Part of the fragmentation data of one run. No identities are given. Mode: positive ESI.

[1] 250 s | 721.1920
(89.0596,46.3),(95.9598,8.8),(102.0675,54.8),
(124.0797,9.9),(133.0869,100.0),(137.0625,10.2),
(144.0764,10.8),(146.0942,17.3),(155.1007,10.8),
(166.0920,14.2),(168.1082,13.9),(175.0966,16.8),
(177.1125,55.7),(178.1147,8.5),(188.1109,9.4),
(190.1209,8.5),(210.1229,12.8),(221.1419,34.4),
(222.1418,13.6),(250.1607,8.5),(271.1744,8.5),
(304.1225,9.1),(309.1891,17.3),(314.8633,12.2),
(331.1951,11.4),(350.7272,11.1),(352.8926,9.4),
(397.4073,9.1),(478.7031,11.4),(485.3045,9.7),
(530.0788,10.2),(588.6487,9.4),(616.2906,9.1),
(717.7505,9.4),(718.2449,10.5),(718.4201,18.2)

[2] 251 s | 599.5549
(80.0558,10.3),(87.0423,9.5),(89.0603,54.8),
(102.0684,19.5),(111.0739,5.5),(113.0620,4.7),
(124.0799,33.6),(131.0693,6.3),(133.0863,100.0),
(134.0906,5.4),(144.0767,16.9),(146.0943,23.7),
(155.0999,10.8),(166.0933,19.5),(168.1062,24.0),
(175.0965,7.9),(177.1132,50.0),(188.1058,17.6),
(199.1275,13.7),(210.1170,10.6),(219.1267,5.0),
(221.1387,16.4),(232.1298,14.7),(235.7925,7.8),
(243.1456,12.0),(254.1500,6.8),(265.1656,10.4),
(276.1570,7.9),(279.8188,4.8),(298.1721,9.2),
(309.1622,5.7),(309.1977,9.2),(321.1206,4.7),
(341.3033,4.4),(353.1955,6.0),(375.2040,4.5)

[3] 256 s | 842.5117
(89.0578,32.5),(102.0714,30.1),(131.0660,19.4),
(133.0850,100.0),(134.0924,18.3),(146.0913,12.8),
(155.0976,11.1),(166.0903,10.7),(168.1066,11.4),
(177.1127,33.2),(188.1024,10.4),(199.1270,47.8),
(207.1335,10.0),(208.1342,12.8),(210.1181,11.4),
(215.1342,11.1),(221.1382,25.3),(235.9690,11.4),
(254.1442,10.4),(265.1661,13.8),(280.1772,17.0),
(301.1589,13.1),(310.2037,11.8),(340.9487,11.1),
(404.0456,10.4),(421.2215,10.7),(452.7608,11.4),
(487.3129,11.1),(492.1649,11.8),(513.2847,10.4),
(710.7701,11.8),(723.0557,11.4),(759.6122,12.5),
(829.9935,12.5),(840.2121,10.4),(840.9975,23.5)

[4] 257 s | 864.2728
(80.0557,34.6),(87.0479,14.9),(89.0600,100.0),
(102.0638,18.1),(117.0901,32.7),(133.0876,77.7),
(144.0777,16.2),(155.1006,27.8),(175.0974,42.7),
(177.1140,54.1),(190.1228,19.1),(201.1089,12.9),
(212.1316,15.5),(221.1369,70.2),(243.1531,32.4),
(253.1732,14.2),(254.1476,22.3),(265.1115,14.2),
(265.1644,18.8),(276.1573,15.5),(287.1772,21.0),
(287.6839,21.7),(309.1878,16.8),(310.1943,13.3),
(318.2070,15.5),(353.2140,12.9),(416.2758,15.9),
(723.4250,13.6),(768.4660,13.9),(800.5954,13.3),
(806.5079,13.6),(851.4274,12.6),(861.7706,23.0),
(862.0302,18.4),(862.7606,14.6),(864.2765,23.0)

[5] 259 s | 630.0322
(89.0593,87.0),(102.0676,11.0),(117.0901,13.8),
(124.0803,27.0),(131.0692,13.9),(133.0856,100.0),
(144.0765,38.2),(146.0946,21.5),(155.0983,10.8),
(164.1021,12.3),(166.0902,34.1),(168.1057,20.5),
(175.0955,9.5),(177.1130,52.3),(188.1037,37.0),
(193.1112,11.3),(210.1188,9.5),(221.1371,20.3),
(232.1302,13.3),(235.7930,10.4),(243.1496,17.6),
(254.1440,21.0),(265.1421,16.1),(279.8183,15.8),
(298.1673,9.7),(314.6714,9.6),(331.1755,8.5),
(337.1776,9.1),(381.3168,9.9),(399.3216,13.0),
(437.2288,9.8),(626.8527,9.4),(627.6816,15.9),
(627.8513,15.2),(628.0262,8.9),(628.1921,17.0)

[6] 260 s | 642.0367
(80.0555,15.2),(87.0418,16.5),(89.0584,95.8),
(102.0668,18.1),(113.0608,11.0),(117.0928,16.1),
(124.0804,37.8),(133.0854,100.0),(144.0769,32.4),
(146.0895,49.0),(155.0966,13.4),(166.0893,38.4),
(168.1062,32.2),(175.0909,10.7),(177.1103,92.0),
(188.1018,38.2),(190.1151,12.2),(199.1247,16.7),
(210.1155,36.1),(221.1331,23.8),(232.1291,31.2),
(236.1134,10.1),(243.1471,16.2),(254.1423,37.8),
(258.1338,10.6),(265.1639,12.4),(279.8135,13.6),
(283.1661,14.7),(298.1638,10.6),(323.8450,12.5),
(331.1860,12.3),(437.2367,9.6),(569.3168,12.6),
(570.3041,9.9),(626.3485,10.4),(637.8620,9.7)

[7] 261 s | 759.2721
(87.0413,28.6),(89.0594,56.2),(102.0675,12.5),
(113.0556,7.7),(117.0880,7.5),(124.0795,12.8),
(133.0837,100.0),(144.0749,10.8),(146.0920,33.3),
(155.0967,14.3),(161.1143,12.6),(168.1058,17.4),
(177.1092,71.6),(190.1192,12.6),(199.1210,9.5),
(212.1318,7.3),(219.1134,8.1),(221.1388,33.2),
(232.1272,10.1),(265.1583,14.8),(297.1193,18.9),
(298.1202,9.0),(309.1737,10.8),(315.1977,7.7),
(331.1697,8.1),(345.1972,7.5),(353.2032,15.2),
(396.4125,7.3),(583.2531,42.1),(584.2486,15.4),
(585.2809,8.8),(756.4491,8.4),(757.2147,12.8),
(757.4267,9.5),(757.6303,7.3),(759.2774,61.5)

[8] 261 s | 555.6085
(80.0555,11.6),(87.0428,15.0),(89.0584,59.6),
(90.0639,4.9),(102.0665,37.5),(111.0726,7.2),
(117.0903,7.8),(124.0800,68.4),(131.0654,16.9),
(133.0848,100.0),(144.0751,7.5),(146.0925,25.8),
(155.0967,19.2),(164.1040,9.1),(166.0875,12.6),
(168.1021,8.6),(177.1111,56.8),(178.1160,5.3),
(188.1032,12.1),(190.1208,5.2),(199.1212,8.6),
(204.7740,4.8),(210.1164,17.0),(221.1388,20.9),
(232.1302,10.5),(243.1480,8.2),(254.1439,8.1),
(263.1423,4.6),(265.1585,7.3),(279.8205,4.8),
(309.1873,6.9),(331.1711,8.2),(349.1736,5.5),
(482.2547,5.1),(512.2073,5.7),(525.2815,5.7)

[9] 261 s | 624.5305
(89.0585,8.3),(102.0682,5.4),(124.0790,2.4),
(133.0846,12.0),(146.0931,3.5),(168.1047,3.6),
(177.1104,6.8),(199.1244,3.2),(221.1366,3.3),
(245.9324,3.3),(269.9354,2.7),(287.9434,2.2),
(331.9503,2.4),(393.9665,3.1),(475.9882,3.7),
(477.9830,2.6),(540.0003,6.6),(558.0089,3.5),
(622.0216,100.0),(623.0249,16.1)

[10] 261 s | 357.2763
(119.0723,5.7),(133.0969,7.9),(135.1136,13.8),
(147.1142,11.8),(149.1356,5.7),(153.0685,5.7),
(159.1114,7.1),(161.0012,6.2),(175.1438,6.9),
(187.1493,7.4),(189.1578,8.4),(192.0273,7.9),
(193.1254,5.7),(194.0826,7.9),(195.1239,5.4),
(201.1605,7.9),(214.1540,5.2),(215.1862,5.9),
(218.1762,4.9),(219.0284,6.2),(221.1484,5.2),
(229.1892,6.4),(249.1792,9.9),(255.0875,6.7),
(257.2304,5.9),(261.1799,8.1),(268.8167,5.9),
(275.2409,7.6),(297.1565,7.1),(308.9237,10.1),
(338.2370,8.9),(339.2600,10.6),(349.0024,6.7),
(351.2343,7.4),(355.2713,16.0),(357.2730,100.0)

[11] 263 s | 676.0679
(80.0543,27.9),(87.0417,14.4),(89.0593,100.0),
(102.0664,27.9),(113.0548,11.2),(117.0926,11.0),
(124.0816,15.8),(131.0686,11.0),(133.0840,93.0),
(134.0872,15.7),(144.0751,26.2),(146.0936,26.4),
(155.0988,14.6),(161.1118,11.2),(166.0909,10.3),
(168.1103,12.5),(175.0943,6.2),(177.1106,74.7),
(188.1007,18.1),(199.0927,5.8),(199.1228,12.1),
(212.1354,10.7),(213.7909,10.2),(218.8787,6.0),
(221.1346,22.4),(232.1286,8.5),(253.1409,6.6),
(264.8412,5.5),(276.1541,11.5),(279.8192,6.7),
(287.1643,10.6),(287.6818,5.9),(298.1617,7.6),
(314.6694,8.4),(356.9431,5.9),(525.2933,6.6)

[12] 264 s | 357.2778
(93.0701,66.1),(97.0985,58.9),(105.0694,53.6),
(120.0792,46.4),(121.0954,48.2),(121.9633,51.8),
(133.1027,42.9),(135.1198,60.7),(147.1112,44.6),
(154.0184,55.4),(161.1338,69.7),(163.1087,48.2),
(167.1029,42.9),(177.1275,62.5),(181.0864,44.6),
(181.1270,55.4),(183.0750,42.9),(187.1459,46.4),
(201.1601,46.4),(204.1886,48.2),(205.0191,41.1),
(215.1822,85.7),(243.2050,66.1),(247.1620,62.5),
(254.1025,50.0),(258.2216,50.0),(261.1804,44.6),
(275.2027,42.9),(305.2093,42.9),(321.2593,62.5),
(331.9644,58.9),(337.2028,100.0),(339.2266,44.6),
(340.0020,60.7),(340.3761,50.0),(355.2853,91.1)

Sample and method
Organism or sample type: Homo sapiens
Acquired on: impact
This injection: material: feces; method: C18 reverse phase, ESI positive, Maxis Impact HD; time: day 6; clinical group: healthy; extract: ethanol-water (9:1)
Study: Malawi Legume Study
